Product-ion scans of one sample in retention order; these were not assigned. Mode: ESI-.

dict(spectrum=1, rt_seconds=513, mz=[513.500, 524.333, 541.167, 550.414, 551.418, 554.584, 564.507, 565.397, 566.667, 589.250, 606.502, 611.833, 646.608, 648.553, 649.584, 651.667, 665.667], abundance=[22, 38, 50, 999, 57, 121, 954, 469, 97, 23, 150, 30, 346, 97, 44, 26, 34])

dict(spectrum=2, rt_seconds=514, mz=[536.583, 550.542, 551.333, 562.417, 564.408, 565.510, 607.500, 620.706, 647.667], abundance=[56, 208, 89, 93, 999, 217, 44, 38, 44])

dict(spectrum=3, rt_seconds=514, mz=[536.334, 550.481, 551.297, 552.253, 564.409, 565.489, 625.588, 634.917, 646.751, 647.583, 657.250], abundance=[192, 999, 140, 137, 670, 754, 45, 44, 155, 64, 105])

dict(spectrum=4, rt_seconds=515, mz=[550.547, 551.296, 562.667, 564.409, 565.500, 634.417, 646.722], abundance=[546, 92, 58, 999, 209, 42, 120])

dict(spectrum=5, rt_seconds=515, mz=[536.334, 539.419, 550.376, 551.286, 564.412, 565.583, 566.417, 606.833, 620.250, 638.503, 644.667, 646.686, 647.457, 648.535, 657.583], abundance=[397, 249, 999, 451, 893, 33, 31, 157, 37, 81, 34, 367, 122, 39, 95])

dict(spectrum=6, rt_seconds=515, mz=[550.511, 551.543, 564.437, 565.417, 576.167, 590.583, 644.417, 646.275, 647.743, 666.839], abundance=[999, 176, 809, 59, 30, 37, 66, 109, 111, 67])

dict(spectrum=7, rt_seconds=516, mz=[511.254, 536.426, 550.539, 551.521, 552.583, 564.481, 565.342, 592.335, 618.668, 620.681, 626.250, 644.500, 646.757, 647.795, 650.750, 651.417, 652.667, 670.167, 680.250, 698.255], abundance=[28, 41, 855, 367, 94, 999, 52, 144, 139, 34, 253, 115, 55, 66, 44, 74, 87, 144, 39, 49])

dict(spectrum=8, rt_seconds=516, mz=[536.417, 549.333, 550.362, 551.251, 552.250, 564.523, 575.170, 592.333, 607.417, 618.256, 620.613, 646.705, 649.583, 652.269, 672.586, 687.500, 688.500], abundance=[62, 56, 999, 177, 26, 481, 157, 129, 198, 134, 65, 108, 54, 41, 198, 94, 66])

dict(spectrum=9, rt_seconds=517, mz=[550.436, 564.452, 565.480, 646.629, 647.750], abundance=[669, 999, 113, 100, 23])

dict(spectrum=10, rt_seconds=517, mz=[523.417, 531.000, 537.250, 547.167, 550.374, 551.417, 552.417, 564.439, 565.751, 566.750, 579.667, 591.417, 605.417, 647.668, 648.849, 650.834, 652.607, 673.583, 681.167, 683.333, 688.417, 698.753], abundance=[56, 185, 43, 346, 999, 258, 192, 676, 85, 45, 30, 141, 145, 307, 82, 207, 32, 108, 164, 22, 193, 156])

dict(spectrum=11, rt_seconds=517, mz=[505.333, 507.667, 550.397, 551.491, 552.465, 564.472, 565.657, 620.667, 646.568, 647.500, 653.251, 673.557], abundance=[56, 37, 726, 178, 91, 999, 287, 43, 133, 20, 28, 185])

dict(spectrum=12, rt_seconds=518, mz=[550.406, 551.493, 554.250, 564.475, 565.514, 566.668, 606.440, 620.333, 646.833, 647.508, 651.417], abundance=[999, 205, 37, 596, 163, 40, 62, 70, 46, 89, 47])

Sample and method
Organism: Mus musculus
Instrument: TSQ Altis
Sample: treatment: PLX5622 diet (microglial depletion); material: cerebrum (brain); chromatography: None (Direct infusion); sample source: Cerebrum
Project: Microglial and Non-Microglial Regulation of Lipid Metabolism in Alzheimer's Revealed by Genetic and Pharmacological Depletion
